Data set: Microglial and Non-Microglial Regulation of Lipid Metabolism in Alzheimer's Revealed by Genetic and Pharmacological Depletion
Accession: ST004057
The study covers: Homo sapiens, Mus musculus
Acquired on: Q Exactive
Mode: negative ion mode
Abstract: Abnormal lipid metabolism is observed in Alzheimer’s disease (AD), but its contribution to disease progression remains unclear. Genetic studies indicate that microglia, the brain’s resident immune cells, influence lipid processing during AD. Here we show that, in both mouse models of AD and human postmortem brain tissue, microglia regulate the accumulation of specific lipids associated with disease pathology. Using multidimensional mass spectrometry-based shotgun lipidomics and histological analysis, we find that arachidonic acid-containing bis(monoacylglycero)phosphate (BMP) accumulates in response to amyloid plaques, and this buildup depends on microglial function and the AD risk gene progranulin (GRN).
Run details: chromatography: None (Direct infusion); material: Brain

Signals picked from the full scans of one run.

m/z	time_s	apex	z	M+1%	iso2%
726.942	75	4.6e4	-	-	-
852.934	75	6.7e4	-	-	-
825.928	76	8.7e4	-	-	-
629.544	76	7.5e4	-	-	-
795.530	76	5.6e4	-	-	-
627.528	76	5.5e4	-	-	-
532.296	76	5.1e4	-	-	-
856.534	76	4.7e4	-	-	-
728.458	76	4.6e4	-	-	-
770.566	76	4.6e4	-	-	-
844.482	76	3.4e4	-	-	-
785.486	76	4.5e4	-	-	-
608.949	76	3.8e4	-	-	-
631.485	77	5.9e4	-	-	-
746.556	77	5.3e4	-	-	-
536.960	77	5.1e4	-	-	-
776.495	77	4.2e4	-	-	-
863.561	77	7.2e4	-	-	-
820.849	77	6.0e4	-	-	-
781.512	77	5.2e4	-	-	-
880.609	78	5.6e4	-	-	-
702.541	78	5.3e4	-	-	-
754.494	78	3.8e4	-	-	-
796.372	78	3.7e4	-	-	-
904.926	78	8.8e4	-	-	-
833.642	78	6.1e4	-	-	-
888.555	78	5.9e4	-	-	-
726.453	78	5.6e4	-	-	-
506.322	78	4.8e4	-	-	-
925.921	79	8.0e4	-	-	-
872.516	79	6.3e4	-	-	-
923.609	79	5.7e4	-	-	-
878.493	79	5.4e4	-	-	-
632.445	79	4.7e4	-	-	-
718.534	79	4.6e4	-	-	-
741.500	79	4.3e4	-	-	-
821.465	79	4.3e4	-	-	-
877.623	79	4.2e4	-	-	-
818.933	79	3.6e4	-	-	-
688.946	80	1.0e5	-	-	-
814.719	80	6.3e4	-	-	-
625.941	80	6.1e4	-	-	-
988.924	80	5.1e4	-	-	-
830.624	80	3.8e4	-	-	-
906.440	80	3.7e4	-	-	-
793.554	80	5.7e4	-	-	-
676.945	80	5.5e4	-	-	-
792.564	80	5.0e4	-	-	-
613.513	80	4.9e4	-	-	-
567.443	81	5.8e4	-	-	-
738.942	81	4.6e4	-	-	-
572.478	81	4.4e4	-	-	-
800.562	81	4.4e4	-	-	-
651.473	81	4.1e4	-	-	-
590.497	81	4.3e4	-	-	-
906.593	81	3.9e4	-	-	-
581.431	82	5.3e4	-	-	-
960.931	82	6.3e4	-	-	-
686.950	82	6.2e4	-	-	-
552.955	82	4.2e4	-	-	-
641.524	82	3.7e4	-	-	-
792.933	83	9.3e4	-	-	-
855.933	83	6.4e4	-	-	-
586.957	83	6.0e4	-	-	-
820.602	83	5.9e4	-	-	-
610.448	83	5.4e4	-	-	-
776.939	83	5.4e4	-	-	-
975.917	83	5.2e4	-	-	-
953.835	83	4.5e4	-	-	-
758.931	83	4.3e4	-	-	-
858.654	83	3.9e4	-	-	-
936.915	83	9.2e4	-	-	-
875.924	83	8.1e4	-	-	-
538.956	83	7.8e4	-	-	-
602.516	83	6.5e4	-	-	-
918.925	83	6.3e4	-	-	-
876.582	83	6.2e4	-	-	-
801.481	83	5.6e4	-	-	-
524.296	83	5.3e4	-	-	-
715.565	83	4.6e4	-	-	-
736.947	83	3.6e4	-	-	-
558.403	84	7.5e4	-	-	-
542.372	84	4.6e4	-	-	-
570.946	84	4.4e4	-	-	-
560.400	85	5.8e4	-	-	-
752.555	87	5.5e4	-	-	-
537.266	88	5.7e4	-	-	-
760.483	88	5.1e4	-	-	-
888.664	88	4.6e4	-	-	-
836.923	88	4.6e4	-	-	-
952.929	88	8.3e4	-	-	-
968.940	88	7.9e4	-	-	-
788.940	88	7.8e4	-	-	-
626.948	88	7.7e4	-	-	-
527.348	88	7.2e4	-	-	-
821.932	88	7.0e4	-	-	-
808.927	88	6.9e4	-	-	-
958.916	88	6.7e4	-	-	-
860.937	88	5.2e4	-	-	-
876.526	88	5.1e4	-	-	-
888.555	88	4.8e4	-	-	-
786.944	88	4.6e4	-	-	-
754.493	88	4.5e4	-	-	-
826.348	88	3.9e4	-	-	-
572.478	88	3.6e4	-	-	-
791.596	88	3.3e4	-	-	-
546.311	89	6.2e4	-	-	-
895.483	89	5.1e4	-	-	-
681.500	89	4.8e4	-	-	-
820.602	89	4.4e4	-	-	-
627.528	89	5.0e4	-	-	-
738.943	89	4.6e4	-	-	-
834.574	89	4.4e4	-	-	-
776.477	89	4.2e4	-	-	-
746.408	89	3.7e4	-	-	-
780.408	90	4.5e4	-	-	-
741.500	90	3.6e4	-	-	-
526.954	91	9.7e4	-	-	-
992.918	91	8.8e4	-	-	-
858.923	91	8.4e4	-	-	-
786.847	91	8.2e4	-	-	-
926.928	91	7.6e4	-	-	-
752.942	91	6.8e4	-	-	-
536.960	91	6.7e4	-	-	-
976.925	91	6.1e4	-	-	-
509.373	91	5.8e4	-	-	-
861.592	91	5.4e4	-	-	-
868.946	91	4.9e4	-	-	-
808.558	91	4.8e4	-	-	-
768.455	91	4.7e4	-	-	-
821.465	91	4.5e4	-	-	-
693.441	91	4.1e4	-	-	-
903.521	91	3.8e4	-	-	-
659.943	91	1.0e5	-	-	-
942.921	91	8.4e4	-	-	-
892.925	91	7.3e4	-	-	-
850.604	91	7.2e4	-	-	-
876.932	91	5.9e4	-	-	-
826.936	91	5.6e4	-	-	-
909.545	91	5.4e4	-	-	-
741.938	91	5.2e4	-	-	-
759.469	91	4.8e4	-	-	-
910.934	91	4.5e4	-	-	-
743.438	91	4.2e4	-	-	-
651.472	91	4.1e4	-	-	-
842.586	91	4.0e4	-	-	-
558.330	92	3.8e4	-	-	-
919.596	92	3.8e4	-	-	-
752.555	92	5.1e4	-	-	-
889.668	92	4.6e4	-	-	-
754.512	92	4.2e4	-	-	-
878.518	93	5.6e4	-	-	-
833.519	93	4.4e4	-	-	-
659.516	93	3.8e4	-	-	-
702.541	93	3.6e4	-	-	-
581.431	93	6.9e4	-	-	-
793.555	93	6.9e4	-	-	-
747.431	93	5.2e4	-	-	-
833.502	93	5.1e4	-	-	-
904.443	93	4.5e4	-	-	-
785.486	93	4.3e4	-	-	-
824.351	93	4.2e4	-	-	-
991.913	93	3.8e4	-	-	-
525.956	93	3.8e4	-	-	-
923.609	93	3.6e4	-	-	-
542.949	94	9.8e4	-	-	-
801.499	94	8.2e4	-	-	-
852.838	94	8.0e4	-	-	-
934.937	94	7.6e4	-	-	-
987.916	94	7.4e4	-	-	-
737.532	94	7.3e4	-	-	-
888.932	94	7.2e4	-	-	-
908.919	94	7.1e4	-	-	-
675.937	94	6.9e4	-	-	-
652.949	94	6.7e4	-	-	-
786.927	94	6.2e4	-	-	-
527.444	94	5.7e4	-	-	-
818.933	94	5.6e4	-	-	-
805.471	94	5.4e4	-	-	-
876.483	94	5.0e4	-	-	-
630.537	94	4.7e4	-	-	-
590.497	94	4.4e4	-	-	-
946.577	94	4.3e4	-	-	-
668.960	94	4.2e4	-	-	-
714.504	94	3.6e4	-	-	-
796.372	94	3.5e4	-	-	-
921.925	94	9.5e4	-	-	-
726.941	94	6.0e4	-	-	-
819.546	94	5.0e4	-	-	-
800.562	94	4.9e4	-	-	-
871.558	94	4.8e4	-	-	-
758.931	94	4.0e4	-	-	-
659.943	97	9.2e4	-	-	-
942.921	97	7.1e4	-	-	-
850.520	97	4.4e4	-	-	-
824.526	97	4.0e4	-	-	-
856.496	97	3.6e4	-	-	-
830.624	97	3.4e4	-	-	-
770.565	97	3.2e4	-	-	-
572.478	97	3.1e4	-	-	-
843.626	97	2.9e4	-	-	-
845.606	98	2.1e4	-	-	-
769.499	99	1.7e4	-	-	-
535.230	101	1.7e4	-	-	-
747.432	102	2.6e4	-	-	-
838.634	102	2.5e4	-	-	-
832.540	102	1.9e4	-	-	-
790.415	102	1.7e4	-	-	-
983.611	102	1.6e4	-	-	-
910.934	102	1.5e4	-	-	-
886.840	102	9.8e4	-	-	-
554.951	102	9.4e4	-	-	-
920.842	102	7.7e4	-	-	-
804.934	102	5.7e4	-	-	-
904.927	102	5.6e4	-	-	-
704.941	102	5.2e4	-	-	-
728.458	102	1.9e4	-	-	-
689.481	103	3.3e4	-	-	-
741.500	103	2.9e4	-	-	-
792.564	103	2.5e4	-	-	-
906.594	103	2.4e4	-	-	-
823.540	103	2.3e4	-	-	-
590.497	103	2.3e4	-	-	-
903.520	103	2.1e4	-	-	-
877.623	103	2.0e4	-	-	-
760.483	105	2.2e4	-	-	-
592.455	105	2.2e4	-	-	-
651.473	105	2.0e4	-	-	-
787.525	106	1.0e5	-	-	-
530.299	106	7.6e4	-	-	-
559.950	106	6.4e4	-	-	-
934.938	106	5.8e4	-	-	-
775.931	106	5.6e4	-	-	-
642.942	106	5.5e4	-	-	-
761.513	106	5.4e4	-	-	-
725.934	106	4.1e4	-	-	-
842.586	106	4.0e4	-	-	-
878.428	106	4.0e4	-	-	-
838.537	106	2.8e4	-	-	-
809.588	106	2.7e4	-	-	-
681.499	106	2.7e4	-	-	-
754.512	106	2.7e4	-	-	-
911.463	106	2.6e4	-	-	-
829.531	106	2.5e4	-	-	-
944.425	106	2.2e4	-	-	-
737.505	106	6.0e4	-	-	-
821.484	106	4.6e4	-	-	-
808.927	106	4.5e4	-	-	-
876.583	106	4.0e4	-	-	-
878.517	106	3.9e4	1	68	-
825.928	106	3.8e4	-	-	-
808.558	106	3.7e4	-	-	-
821.465	106	3.7e4	-	-	-
753.560	106	2.7e4	-	-	-
856.516	107	2.9e4	-	-	-
904.513	107	2.8e4	-	-	-
904.594	107	2.4e4	-	-	-
542.372	107	2.3e4	-	-	-
852.523	108	1.6e4	-	-	-
846.478	108	1.6e4	-	-	-
876.525	109	4.7e4	-	-	-
804.934	110	1.0e5	-	-	-
629.488	110	1.0e5	1	57	-
799.484	110	1.0e5	-	-	-
830.543	110	1.0e5	-	-	-
745.435	110	9.9e4	-	-	-
620.942	110	9.8e4	-	-	-
819.627	110	9.7e4	-	-	-
809.503	110	9.3e4	-	-	-
765.524	110	9.3e4	-	-	-
526.954	110	9.3e4	-	-	-
763.565	110	9.3e4	-	-	-
704.941	110	9.0e4	-	-	-
588.953	110	9.0e4	-	-	-
709.940	110	8.9e4	-	-	-
746.428	110	8.7e4	1	42	-
936.915	110	8.7e4	-	-	-
892.926	110	8.5e4	-	-	-
821.541	110	8.4e4	-	-	-
756.588	110	8.3e4	-	-	-
780.469	110	8.2e4	1	48	-
659.943	110	8.2e4	-	-	-
576.951	110	8.1e4	2	76	-
842.929	110	8.0e4	-	-	-
958.916	110	7.8e4	-	-	-
942.922	110	7.6e4	-	-	-
843.527	110	7.5e4	1	84	-
542.949	110	7.4e4	-	-	-
627.376	110	7.4e4	-	-	-
904.926	110	7.4e4	-	-	-
792.932	110	7.4e4	-	-	-
846.499	110	7.3e4	1	46	-
926.928	110	7.3e4	-	-	-
858.618	110	7.2e4	-	-	-
724.518	110	7.1e4	-	-	-
875.924	110	6.9e4	1	62	-
826.935	110	6.8e4	-	-	-
761.513	110	6.7e4	-	-	-
908.920	110	6.2e4	-	-	-
829.486	110	6.2e4	-	-	-
848.591	110	6.1e4	-	-	-
838.624	110	6.1e4	-	-	-
902.598	110	6.1e4	-	-	-
894.573	110	6.1e4	-	-	-
902.517	110	6.0e4	-	-	-
759.936	110	6.0e4	-	-	-
528.306	110	5.8e4	-	-	-
821.625	110	5.6e4	-	-	-
676.945	110	5.5e4	-	-	-
786.847	110	5.3e4	-	-	-
633.500	110	5.3e4	-	-	-
852.838	110	5.3e4	-	-	-
865.498	110	5.2e4	-	-	-
794.598	110	5.2e4	-	-	-
868.946	110	5.2e4	-	-	-
683.590	110	5.2e4	-	-	-
976.925	110	5.2e4	-	-	-
918.925	110	5.1e4	-	-	-
686.950	110	5.1e4	-	-	-
749.468	110	5.0e4	-	-	-
888.932	110	4.8e4	-	-	-
783.529	110	4.7e4	-	-	-
735.453	110	4.6e4	-	-	-
602.516	110	4.6e4	-	-	-
795.530	110	4.5e4	-	-	-
586.957	110	4.4e4	-	-	-
912.456	110	4.4e4	-	-	-
925.921	110	4.3e4	-	-	-
752.942	110	4.3e4	-	-	-
860.937	110	4.2e4	-	-	-
546.311	110	4.0e4	-	-	-
751.425	110	3.9e4	-	-	-
627.528	110	3.7e4	-	-	-
754.494	110	3.6e4	-	-	-
558.330	110	3.6e4	-	-	-
830.624	110	3.5e4	-	-	-
881.514	110	3.4e4	-	-	-
874.649	110	3.3e4	-	-	-
820.602	110	3.3e4	-	-	-
592.455	110	3.2e4	-	-	-
859.519	110	3.2e4	-	-	-
807.569	110	3.0e4	-	-	-
610.448	110	3.0e4	-	-	-
543.342	110	2.8e4	-	-	-
880.532	110	9.9e4	1	55	-
892.577	110	9.9e4	-	-	-
848.651	110	9.3e4	-	-	-
934.937	110	7.2e4	-	-	-
832.498	110	7.2e4	1	40	-
952.929	110	6.3e4	-	-	-
804.468	110	6.1e4	1	70	-
876.619	110	6.0e4	-	-	-
737.486	110	6.0e4	-	-	-
820.621	110	5.6e4	-	-	-
744.411	110	5.6e4	-	-	-
603.473	110	5.5e4	-	-	-
887.607	110	5.5e4	-	-	-
872.589	110	5.0e4	1	56	-
681.440	110	4.9e4	-	-	-
613.512	110	4.7e4	-	-	-
863.561	110	4.4e4	-	-	-
851.493	110	3.9e4	-	-	-
817.612	110	3.9e4	-	-	-
916.506	110	3.7e4	-	-	-
888.663	110	3.7e4	-	-	-
898.484	110	3.5e4	-	-	-
809.588	110	3.5e4	-	-	-
734.530	110	3.5e4	-	-	-
684.584	110	3.5e4	-	-	-
975.918	110	3.3e4	-	-	-
880.606	110	3.2e4	-	-	-
659.517	110	3.1e4	-	-	-
923.608	110	3.0e4	-	-	-
746.408	110	3.0e4	-	-	-
572.478	110	2.9e4	-	-	-
814.512	110	2.6e4	-	-	-
886.919	111	9.7e4	-	-	-
717.523	111	8.2e4	-	-	-
764.555	111	6.8e4	-	-	-
632.507	111	6.1e4	-	-	-
626.947	111	5.8e4	-	-	-
737.532	111	5.3e4	-	-	-
509.373	111	5.0e4	-	-	-
844.602	111	4.8e4	-	-	-
709.454	111	4.7e4	-	-	-
602.460	111	4.0e4	-	-	-
843.627	111	3.6e4	-	-	-
597.426	111	3.3e4	-	-	-
821.466	111	3.3e4	-	-	-
702.540	111	3.3e4	-	-	-
524.296	111	3.2e4	-	-	-
826.348	111	3.1e4	-	-	-
783.489	111	1.0e5	-	-	-
767.396	111	1.0e5	-	-	-
509.953	111	9.3e4	-	-	-
823.523	111	8.6e4	-	-	-
740.497	111	7.8e4	1	34	-
870.554	111	7.1e4	-	-	-
831.546	111	6.5e4	-	-	-
581.431	111	6.3e4	-	-	-
